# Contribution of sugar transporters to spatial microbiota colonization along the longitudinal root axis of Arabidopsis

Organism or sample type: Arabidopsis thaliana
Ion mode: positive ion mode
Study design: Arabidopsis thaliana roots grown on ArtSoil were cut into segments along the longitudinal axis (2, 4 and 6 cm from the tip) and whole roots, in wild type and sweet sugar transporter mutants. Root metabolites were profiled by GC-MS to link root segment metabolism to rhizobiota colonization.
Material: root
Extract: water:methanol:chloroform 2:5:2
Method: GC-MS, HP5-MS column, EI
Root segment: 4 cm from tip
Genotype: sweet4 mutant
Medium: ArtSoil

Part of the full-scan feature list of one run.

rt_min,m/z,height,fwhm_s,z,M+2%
19.96,89.0,4.9e3,2,-,-
19.96,175.0,4.8e3,2,-,-
19.96,141.1,4.4e3,2,-,-
19.96,115.0,4.2e3,2,-,-
19.96,201.1,4.2e3,2,-,-
19.96,161.0,3.7e3,2,-,-
19.96,433.1,3.7e3,2,1,-
19.96,153.0,3.6e3,2,-,-
19.96,139.0,3.5e3,2,-,-
19.96,242.1,3.3e3,2,-,-
19.96,202.0,3.1e3,2,-,-
19.96,187.0,3.1e3,2,-,-
19.96,304.1,3.1e3,2,-,-
19.96,87.0,3.0e3,2,-,-
19.96,228.1,2.9e3,2,-,-
19.96,99.0,2.7e3,2,-,-
19.96,277.1,2.6e3,2,-,-
19.96,373.1,2.6e3,2,-,-
19.96,151.0,2.5e3,2,-,-
19.96,256.1,2.3e3,2,-,-
19.96,111.0,2.2e3,2,-,-
19.96,67.0,1.9e3,7,-,-
19.96,413.0,1.8e3,2,-,-
19.96,154.0,1.7e3,2,-,-
19.96,278.1,1.7e3,2,-,-
19.96,285.0,1.6e3,2,-,-
19.96,114.0,1.5e3,2,-,-
19.96,310.1,1.4e3,1,-,-
19.96,206.1,1.1e4,2,-,-
19.96,369.1,1.1e4,2,-,-
19.96,347.1,1.1e4,2,1,24
19.96,415.0,9.8e3,2,-,-
19.96,306.1,9.1e3,2,-,-
19.96,247.1,8.9e3,2,1,27
19.96,233.1,8.8e3,2,1,21
19.96,401.0,8.2e3,2,1,30
19.96,293.1,7.9e3,2,-,-
19.96,145.0,7.7e3,2,-,-
19.96,435.2,7.2e3,2,-,-
19.96,265.0,7.0e3,2,1,-
